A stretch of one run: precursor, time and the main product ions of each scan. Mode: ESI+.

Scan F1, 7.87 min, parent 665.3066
<peaks>
(665.3113 14)
(663.5081 10)
(662.4891 21)
(662.2667 12)
(647.3016 13)
(629.2832 10)
(349.0017 9)
(340.2951 22)
(339.2884 100)
(339.2559 14)
(338.2729 11)
(337.2742 13)
(234.9747 17)
(229.0509 21)
(176.0326 9)
(173.0192 12)
(155.0168 14)
(136.0624 24)
</peaks>

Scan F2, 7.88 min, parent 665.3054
<peaks>
(665.2972 21)
(663.4562 9)
(663.4258 10)
(663.3135 14)
(662.5036 13)
(643.5222 9)
(579.7842 7)
(407.3068 8)
(383.0422 12)
(366.2745 7)
(356.0739 7)
(341.3123 11)
(340.2923 25)
(339.2897 100)
(247.0568 29)
(229.0461 18)
(211.0417 7)
(155.0102 14)
</peaks>

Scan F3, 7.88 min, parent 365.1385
<peaks>
(363.2908 51)
(347.1047 49)
(341.8548 51)
(327.2743 62)
(301.1027 49)
(289.1850 67)
(247.1395 90)
(233.0490 59)
(197.0075 54)
(191.0410 54)
(174.9743 46)
(158.9657 90)
(149.0254 79)
(137.0962 46)
(101.0053 54)
(99.1181 100)
(95.0854 74)
(81.0686 77)
</peaks>

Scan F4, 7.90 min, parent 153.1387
<peaks>
(153.1375 100)
(107.9549 9)
</peaks>

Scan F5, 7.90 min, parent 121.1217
<peaks>
(121.1228 82)
(118.0248 100)
(117.9564 13)
(114.9832 12)
(109.0190 15)
(108.0166 14)
(104.9972 15)
(104.1142 9)
(104.0142 12)
(103.1129 79)
(96.0006 16)
(95.0078 27)
(88.0192 12)
(86.0071 20)
(79.0762 64)
</peaks>

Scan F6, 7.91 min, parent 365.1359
<peaks>
(365.1361 100)
(363.1127 9)
(358.1757 14)
(348.1142 13)
(348.0108 9)
(335.8923 7)
(329.2832 8)
(327.2561 9)
(309.0009 8)
(241.0591 8)
(233.0267 8)
(226.9543 12)
(217.1643 10)
(198.9904 7)
(197.0583 9)
(195.1223 9)
(187.0062 8)
(79.0188 7)
</peaks>

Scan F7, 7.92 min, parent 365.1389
<peaks>
(365.1351 100)
(363.2821 21)
(363.1650 19)
(362.8968 12)
(345.1552 11)
(343.2061 12)
(323.1995 12)
(291.8506 10)
(288.9229 10)
(276.8728 10)
(265.9152 11)
(259.0365 11)
(247.2405 13)
(206.0981 11)
(149.0309 15)
(119.0202 13)
(101.0594 13)
(100.9969 12)
</peaks>

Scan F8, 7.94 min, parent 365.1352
<peaks>
(365.1330 100)
(363.1835 9)
(363.0547 12)
(347.1104 6)
(343.7362 9)
(326.0541 5)
(321.9431 4)
(310.0407 8)
(308.0626 10)
(286.0957 10)
(278.1418 11)
(247.1415 10)
(203.9425 7)
(165.0493 10)
(162.9927 9)
(158.9631 14)
(107.0673 10)
</peaks>

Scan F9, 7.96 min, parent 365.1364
<peaks>
(365.1402 100)
(363.2503 11)
(347.1948 11)
(346.1137 11)
(344.1665 14)
(314.1715 9)
(290.9357 16)
(289.0379 16)
(285.2448 11)
(285.1514 14)
(275.9412 8)
(247.1084 10)
(234.9850 13)
(193.9084 11)
(172.0801 12)
(168.9759 9)
(135.0040 16)
(101.0042 9)
</peaks>

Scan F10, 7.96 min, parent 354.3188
<peaks>
(337.2039 26)
(332.3015 33)
(331.7622 29)
(331.3004 100)
(331.2653 31)
(313.2937 44)
(288.9358 37)
(277.1457 31)
(276.6976 37)
(234.0376 35)
(224.1694 35)
(191.0833 36)
(185.0524 28)
(179.0730 38)
(161.0034 25)
(144.0240 37)
(140.1125 31)
(95.0194 30)
</peaks>

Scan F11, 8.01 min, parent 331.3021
<peaks>
(331.3043 100)
(329.2298 5)
(313.2964 28)
(295.2261 5)
(272.0798 11)
(265.2146 6)
(250.9419 6)
(243.2173 6)
(241.0246 5)
(226.0822 6)
(205.0860 5)
(204.9832 7)
(177.0056 5)
(147.0790 5)
(131.0926 10)
(99.0624 5)
(97.1030 5)
(79.0214 10)
</peaks>

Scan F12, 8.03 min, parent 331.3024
<peaks>
(331.3025 100)
(329.2164 5)
(318.8044 4)
(314.2864 4)
(314.0815 7)
(313.2902 7)
(310.0959 4)
(297.2375 4)
(259.2127 4)
(252.1953 4)
(236.9835 6)
(212.9928 4)
(201.1121 4)
(149.0596 7)
(147.0832 5)
(140.1499 4)
(99.0613 5)
(87.0436 4)
</peaks>

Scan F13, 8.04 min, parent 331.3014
<peaks>
(331.3022 100)
(329.2352 9)
(314.0829 12)
(313.2850 14)
(295.2735 6)
(295.2397 7)
(293.0810 5)
(273.0020 5)
(263.1207 7)
(258.2390 7)
(255.1409 7)
(219.0482 6)
(201.1571 5)
(193.0812 6)
(145.1098 6)
(117.0716 10)
(95.0163 5)
(79.0226 8)
</peaks>

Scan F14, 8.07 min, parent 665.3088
<peaks>
(663.3968 9)
(662.2756 15)
(648.3273 11)
(647.2881 18)
(572.3790 8)
(475.2661 8)
(391.3047 8)
(364.9736 9)
(340.2893 37)
(339.2889 100)
(337.2707 28)
(307.2555 8)
(229.0463 17)
(171.0131 13)
(155.0118 13)
(154.9830 8)
(136.0600 18)
(98.9851 8)
</peaks>

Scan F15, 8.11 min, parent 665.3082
<peaks>
(663.4886 18)
(663.2968 19)
(662.5117 37)
(662.4736 22)
(648.2958 14)
(647.3047 37)
(504.3096 12)
(386.3482 12)
(340.2942 21)
(339.2885 100)
(339.2414 12)
(339.1772 14)
(337.2637 14)
(309.0063 12)
(274.9189 12)
(155.0107 26)
(136.0620 18)
(133.0986 11)
</peaks>

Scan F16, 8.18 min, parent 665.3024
<peaks>
(665.3000 29)
(663.5000 12)
(662.5269 13)
(647.3011 32)
(643.5790 17)
(610.3073 12)
(519.2601 12)
(407.2982 12)
(340.2916 39)
(339.2896 100)
(337.2784 23)
(324.8790 11)
(311.2985 19)
(288.9105 13)
(256.9702 17)
(247.0591 51)
(198.9719 17)
(136.0618 23)
</peaks>

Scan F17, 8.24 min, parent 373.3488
<peaks>
(363.1173 6)
(349.3107 21)
(333.2753 5)
(332.3064 32)
(331.3037 100)
(313.2936 28)
(313.1098 5)
(268.9801 6)
(266.9894 5)
(259.2041 5)
(251.2781 5)
(234.1954 6)
(147.0815 7)
(131.0867 6)
(115.0764 5)
(90.9689 6)
(77.0043 13)
(75.0282 5)
</peaks>

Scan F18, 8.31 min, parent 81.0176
<peaks>
(81.0172 100)
(80.9835 17)
(80.0244 57)
</peaks>

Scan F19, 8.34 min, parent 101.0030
<peaks>
(101.0039 100)
(98.0076 29)
(89.0217 39)
(88.0236 98)
(84.0804 42)
</peaks>

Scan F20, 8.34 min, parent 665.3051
<peaks>
(663.5054 10)
(663.4028 7)
(662.5007 11)
(662.2834 9)
(648.3079 9)
(643.5909 18)
(479.2694 9)
(340.2950 13)
(339.2906 100)
(337.2776 22)
(309.0106 8)
(247.0563 8)
(229.0491 9)
(183.0509 7)
(173.0145 7)
(155.0116 17)
(151.0729 7)
(136.0608 13)
</peaks>

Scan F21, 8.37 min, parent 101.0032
<peaks>
(101.0024 100)
(88.0238 73)
(84.0819 67)
</peaks>

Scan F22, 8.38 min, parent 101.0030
<peaks>
(101.0018 100)
(98.0060 36)
(88.0259 40)
(84.0819 63)
(76.9999 16)
</peaks>

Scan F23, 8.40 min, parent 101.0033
<peaks>
(101.0033 100)
(98.0070 14)
(88.0127 14)
</peaks>

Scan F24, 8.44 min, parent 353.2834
<peaks>
(353.2852 100)
(351.3090 14)
(351.2194 42)
(351.1785 13)
(349.3107 15)
(337.2187 16)
(332.3003 17)
(331.2955 41)
(331.1216 15)
(316.1066 18)
(313.2867 13)
(277.0935 12)
(145.0492 13)
(141.0206 14)
(132.9862 14)
(131.0788 15)
(83.0891 12)
(80.9488 12)
</peaks>

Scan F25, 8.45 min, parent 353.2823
<peaks>
(353.2775 100)
(351.2068 84)
(349.3236 25)
(336.0410 35)
(332.8984 24)
(332.3062 70)
(331.3059 74)
(316.1020 61)
(274.0913 21)
(244.1530 23)
(231.2076 23)
(228.9340 20)
(217.0762 23)
(215.0777 30)
(196.0683 24)
(131.0909 38)
(121.0295 41)
(99.0632 26)
</peaks>

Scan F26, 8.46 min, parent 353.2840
<peaks>
(351.2097 31)
(350.3080 12)
(339.3464 11)
(335.1451 20)
(333.0125 11)
(331.2990 100)
(330.8708 20)
(330.1661 15)
(316.1142 27)
(257.2473 11)
(256.1423 14)
(230.1263 11)
(143.0508 17)
(135.0666 15)
(132.0912 18)
(107.0499 12)
(95.0819 17)
(85.1034 13)
</peaks>

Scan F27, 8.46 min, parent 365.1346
<peaks>
(365.1349 100)
(363.2827 13)
(363.1768 6)
(363.1454 6)
(329.0212 9)
(327.8528 8)
(298.9984 10)
(294.8703 7)
(252.9479 6)
(223.1280 8)
(221.1500 6)
(202.0057 7)
(189.0858 7)
(183.0761 9)
(166.9468 6)
(160.0596 9)
(107.0659 12)
(87.0494 16)
</peaks>

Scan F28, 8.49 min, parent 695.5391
<peaks>
(695.5436 100)
(693.5300 69)
(693.3117 5)
(692.4949 7)
(640.0323 7)
(607.3643 6)
(552.5323 8)
(551.8832 5)
(370.1150 6)
(353.8923 5)
(308.2459 5)
(301.0511 6)
(298.1907 6)
(298.1297 5)
(266.9575 5)
(195.0073 8)
(160.1248 6)
(141.0932 5)
</peaks>

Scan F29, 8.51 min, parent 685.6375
<peaks>
(685.6376 100)
(683.5935 18)
(669.5284 16)
(644.5842 70)
(643.5864 48)
(599.9267 16)
(522.3284 16)
(393.3168 21)
(392.3132 43)
(391.3045 62)
(354.2785 23)
(353.2826 82)
(349.0079 19)
(313.2733 18)
(171.0125 96)
(155.0184 32)
(153.0036 19)
(137.0074 15)
</peaks>

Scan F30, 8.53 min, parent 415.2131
<peaks>
(415.2124 15)
(413.2812 9)
(413.2281 9)
(357.3010 6)
(349.3254 11)
(332.3015 11)
(331.3025 64)
(322.8095 8)
(281.1349 7)
(281.0403 6)
(261.1201 11)
(227.0626 7)
(174.9946 6)
(135.0812 12)
(133.0622 8)
(129.0554 11)
(119.0870 100)
(117.0712 8)
</peaks>

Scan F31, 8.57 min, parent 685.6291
<peaks>
(685.6317 100)
(683.5951 24)
(682.5697 25)
(645.6016 15)
(644.5916 51)
(643.5900 83)
(523.4500 17)
(407.2991 20)
(391.3070 52)
(354.2793 20)
(353.2823 80)
(350.0108 12)
(349.0029 18)
(256.9591 16)
(173.0171 15)
(171.0108 40)
(155.0186 24)
(153.0020 50)
</peaks>

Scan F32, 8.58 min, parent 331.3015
<peaks>
(331.2997 100)
(329.2215 11)
(329.1093 7)
(313.2926 15)
(295.2204 8)
(213.1593 8)
(161.0982 7)
(160.9965 6)
(151.0692 6)
(148.0854 6)
(139.0797 10)
(132.0538 6)
(131.0881 13)
(128.9539 8)
(127.0901 8)
(118.0748 8)
(91.0546 7)
(75.0262 7)
</peaks>

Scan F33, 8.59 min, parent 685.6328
<peaks>
(685.6371 100)
(683.5164 23)
(667.5033 18)
(654.5411 21)
(645.5909 41)
(644.5894 58)
(643.5943 69)
(484.9039 16)
(392.3104 32)
(391.3092 72)
(354.2899 33)
(354.2548 17)
(353.2840 99)
(171.0150 82)
(155.0154 23)
(153.0037 30)
(137.0069 37)
(121.0140 21)
</peaks>

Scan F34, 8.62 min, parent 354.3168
<peaks>
(354.3177 91)
(352.3655 6)
(352.1124 10)
(350.2458 7)
(333.3117 8)
(331.3001 100)
(313.2889 11)
(283.1270 8)
(231.0069 10)
(196.0620 7)
(179.1386 7)
(179.1194 7)
(150.9987 7)
(145.1031 8)
(131.0874 22)
(117.0742 7)
(95.0148 9)
(89.0619 6)
</peaks>

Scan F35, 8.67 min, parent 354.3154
<peaks>
(354.3145 100)
(349.3099 11)
(343.6743 13)
(332.3036 21)
(331.3033 63)
(313.2892 18)
(228.8751 13)
(226.9534 16)
(221.1535 13)
(213.2329 11)
(178.0468 11)
(176.8943 11)
(151.1507 11)
(135.0439 11)
(131.0868 19)
(107.0501 16)
(99.0616 12)
(85.0442 14)
</peaks>

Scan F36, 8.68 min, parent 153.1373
<peaks>
(153.1400 100)
(136.0717 12)
(131.9517 7)
(113.1003 9)
</peaks>

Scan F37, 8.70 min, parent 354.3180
<peaks>
(352.1753 18)
(349.3140 31)
(337.2802 13)
(331.3050 100)
(313.2924 34)
(303.1683 15)
(288.9304 13)
(253.0965 15)
(216.9264 12)
(197.1070 31)
(181.1154 15)
(179.0279 14)
(144.0619 18)
(133.0846 12)
(132.9900 23)
(113.0820 25)
(94.9839 25)
(75.0245 12)
</peaks>

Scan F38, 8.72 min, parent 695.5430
<peaks>
(695.5424 100)
(693.5230 89)
(692.8783 7)
(658.6591 9)
(625.3135 7)
(520.4863 6)
(450.3480 7)
(366.1153 9)
(363.8729 8)
(347.2766 8)
(337.2469 10)
(282.2752 12)
(279.1807 8)
(268.2631 7)
(232.1126 8)
(171.0062 7)
(131.0835 7)
(113.0925 7)
</peaks>

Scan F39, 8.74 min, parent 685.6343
<peaks>
(685.6328 100)
(653.5511 27)
(645.5796 15)
(644.5937 28)
(643.5897 36)
(533.2802 14)
(523.4135 14)
(392.3031 22)
(391.3019 62)
(353.2844 70)
(273.1586 11)
(253.1460 12)
(171.0108 57)
(155.0176 16)
(154.0016 19)
(153.0020 28)
(137.0073 24)
(121.0101 14)
</peaks>

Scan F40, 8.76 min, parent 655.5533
<peaks>
(655.5588 100)
(653.5359 27)
(653.3655 12)
(653.2480 13)
(638.5300 43)
(638.4785 12)
(637.5413 49)
(408.2995 13)
(407.3030 72)
(323.2190 12)
(249.2539 12)
(171.0114 47)
(163.0638 12)
(156.0198 18)
(155.0149 22)
(153.0025 16)
(101.0613 12)
(97.1031 12)
</peaks>

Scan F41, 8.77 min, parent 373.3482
<peaks>
(371.3146 4)
(357.3168 5)
(356.0904 6)
(349.3042 14)
(333.3047 4)
(332.3025 33)
(331.3010 100)
(313.2964 4)
(245.2296 5)
(234.2193 4)
(221.1443 5)
(167.9870 6)
(135.1153 4)
(117.0727 12)
(111.1134 4)
(99.0613 7)
(95.0151 9)
(81.0695 4)
</peaks>

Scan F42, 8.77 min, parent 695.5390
<peaks>
(695.5416 100)
(693.5326 78)
(693.4220 7)
(628.4214 6)
(554.5451 5)
(553.5187 5)
(552.5385 6)
(495.2044 5)
(406.1499 7)
(382.9477 5)
(360.1826 5)
(349.1299 6)
(310.2074 5)
(240.8899 5)
(209.0786 4)
(199.9766 5)
(199.9058 4)
(174.1245 5)
</peaks>

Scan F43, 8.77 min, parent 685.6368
<peaks>
(685.6342 100)
(645.5811 16)
(644.5865 52)
(643.5875 82)
(523.4049 11)
(407.3094 20)
(392.3023 16)
(391.3002 33)
(390.2777 13)
(354.2799 22)
(353.2795 43)
(349.0074 17)
(195.0021 16)
(171.0143 40)
(153.0043 27)
(139.0087 16)
(137.0043 19)
(121.0113 34)
</peaks>

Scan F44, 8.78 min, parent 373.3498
<peaks>
(350.3109 4)
(349.3146 20)
(333.3059 16)
(332.3047 26)
(331.3030 100)
(314.2941 3)
(313.2932 9)
(297.0486 3)
(275.9503 3)
(269.1409 3)
(261.1260 3)
(213.2463 3)
(211.1882 3)
(131.0846 4)
(121.0659 5)
(117.0726 6)
(95.0152 5)
(83.0860 3)
</peaks>

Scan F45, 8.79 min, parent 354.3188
<peaks>
(354.3172 100)
(349.3070 25)
(335.2727 18)
(333.2685 16)
(332.6773 16)
(332.3002 22)
(331.3029 72)
(316.1079 15)
(313.3008 24)
(295.1184 16)
(240.9165 15)
(171.1354 16)
(132.9821 16)
(131.0916 21)
(121.0695 20)
(99.0601 14)
(94.0422 14)
(77.0075 36)
</peaks>

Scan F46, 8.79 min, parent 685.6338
<peaks>
(685.6317 100)
(683.2541 18)
(682.5745 22)
(644.5878 39)
(643.5948 57)
(392.3074 16)
(391.3069 66)
(354.2817 16)
(353.2862 83)
(349.0073 21)
(204.0878 12)
(172.0138 31)
(171.0151 91)
(155.0163 16)
(154.9997 17)
(153.0007 27)
(137.0064 22)
(121.0162 22)
</peaks>

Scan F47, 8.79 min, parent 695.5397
<peaks>
(695.5428 96)
(693.5280 100)
(693.4277 9)
(693.2892 5)
(692.5485 6)
(692.4741 7)
(691.4619 4)
(635.8600 5)
(529.4311 4)
(523.4122 5)
(522.5446 7)
(520.5002 4)
(373.2887 5)
(343.9035 5)
(311.2671 5)
(282.2816 12)
(250.0222 4)
(153.0087 6)
</peaks>

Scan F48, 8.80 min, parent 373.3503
<peaks>
(371.2737 9)
(371.1851 6)
(354.3289 9)
(349.3141 10)
(346.7803 9)
(333.3029 6)
(332.3029 30)
(331.3009 100)
(330.9298 6)
(321.3574 6)
(314.2891 13)
(313.2967 19)
(255.1635 6)
(245.2227 7)
(161.1423 6)
(149.0958 13)
(135.0839 9)
(77.0081 11)
</peaks>

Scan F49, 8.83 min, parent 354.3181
<peaks>
(354.3164 100)
(336.0637 16)
(332.3121 27)
(331.3019 42)
(317.1065 14)
(316.1018 14)
(182.9682 14)
(176.0185 15)
(153.0743 15)
(149.9904 17)
(149.1007 11)
(143.0938 12)
(139.0979 11)
(131.0879 20)
(127.0928 11)
(117.0722 40)
(113.0759 11)
(93.0389 13)
</peaks>

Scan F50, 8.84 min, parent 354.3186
<peaks>
(354.3178 100)
(352.1973 13)
(350.3245 17)
(349.2895 13)
(332.3057 50)
(331.2985 60)
(316.1056 28)
(313.2886 23)
(271.2514 15)
(252.2882 16)
(185.1281 13)
(131.0874 15)
(128.0425 16)
(113.0777 14)
(99.0632 12)
(95.0180 13)
(77.0054 22)
(75.0299 18)
</peaks>

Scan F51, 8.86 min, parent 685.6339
<peaks>
(685.6327 100)
(653.5266 8)
(644.5834 17)
(643.5990 24)
(643.5317 8)
(595.2479 7)
(524.4271 7)
(523.4299 16)
(392.3105 9)
(391.3033 41)
(355.2828 8)
(354.2895 18)
(353.2841 52)
(171.0134 31)
(156.0212 10)
(155.0182 14)
(152.9996 20)
(137.0089 32)
</peaks>

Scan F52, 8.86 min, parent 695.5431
<peaks>
(695.5418 100)
(693.5264 54)
(684.3976 4)
(678.9101 3)
(678.5331 3)
(602.3785 5)
(548.7545 3)
(530.0169 3)
(529.6812 3)
(529.4562 3)
(408.3126 3)
(311.2949 3)
(287.1495 3)
(280.3113 3)
(256.0017 3)
(254.2713 3)
(217.0140 4)
(115.0771 3)
</peaks>

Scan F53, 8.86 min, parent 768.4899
<peaks>
(768.4940 100)
(761.4897 15)
(751.4639 27)
(567.3555 15)
(486.2665 11)
(450.3182 10)
(384.2599 12)
(383.2473 22)
(369.2195 20)
(351.2105 14)
(278.9210 13)
(213.0037 15)
(199.1339 21)
(185.1176 95)
(183.1004 11)
(181.1199 23)
(167.1045 94)
(143.0715 43)
</peaks>

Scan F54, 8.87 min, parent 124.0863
<peaks>
(124.0867 100)
(83.0623 3)
</peaks>

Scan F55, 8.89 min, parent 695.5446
<peaks>
(695.5459 100)
(693.5305 66)
(692.5355 6)
(639.7477 3)
(633.7292 4)
(593.0569 5)
(552.5571 5)
(530.3851 4)
(407.1137 4)
(365.7485 4)
(337.8580 4)
(335.2156 6)
(282.2765 8)
(231.9732 4)
(198.1541 3)
(186.8860 4)
(121.0651 4)
(117.0884 4)
</peaks>

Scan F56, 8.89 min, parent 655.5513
<peaks>
(655.5512 100)
(653.5423 46)
(638.5370 18)
(637.5392 59)
(636.5308 25)
(635.5164 14)
(409.2991 12)
(408.2934 23)
(407.3059 59)
(354.0744 15)
(327.2637 12)
(238.1084 13)
(197.0100 12)
(171.0156 29)
(155.0182 44)
(153.0044 14)
(137.0080 15)
(95.0736 16)
</peaks>

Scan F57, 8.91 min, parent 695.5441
<peaks>
(695.5385 100)
(693.5295 74)
(693.2986 4)
(692.7146 4)
(691.4790 6)
(678.5610 6)
(676.7401 4)
(675.5039 4)
(553.5292 5)
(552.5379 5)
(528.4147 5)
(523.4634 4)
(488.2011 5)
(447.7730 4)
(404.1226 4)
(338.2144 3)
(133.0502 4)
(110.1037 4)
</peaks>

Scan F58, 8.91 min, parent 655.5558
<peaks>
(653.5336 90)
(641.5844 20)
(639.7582 18)
(639.5443 18)
(638.5361 29)
(637.5390 88)
(635.5131 21)
(444.2609 18)
(408.3058 32)
(407.3032 85)
(337.2736 24)
(325.2573 32)
(179.0205 21)
(174.1424 19)
(172.0133 20)
(171.0118 100)
(153.0027 42)
(83.0847 19)
</peaks>

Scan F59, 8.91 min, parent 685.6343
<peaks>
(685.6331 100)
(653.5316 17)
(646.5909 15)
(645.5940 13)
(644.5905 55)
(643.5967 48)
(524.4149 11)
(523.4081 13)
(407.2982 11)
(393.3055 12)
(392.3026 29)
(391.3052 44)
(353.2854 50)
(189.0236 14)
(171.0140 61)
(153.0008 31)
(139.0259 14)
(137.0087 15)
</peaks>

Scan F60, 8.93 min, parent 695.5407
<peaks>
(695.5441 100)
(693.5273 66)
(693.4117 6)
(692.5143 6)
(682.5287 3)
(599.2433 3)
(552.5382 6)
(531.9134 3)
(381.2460 3)
(365.1937 3)
(318.1461 3)
(289.2910 4)
(285.2408 6)
(282.2769 7)
(271.9964 3)
(216.9887 3)
(215.0811 4)
(185.1022 4)
</peaks>

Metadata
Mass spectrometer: maXis
Run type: blank
Project: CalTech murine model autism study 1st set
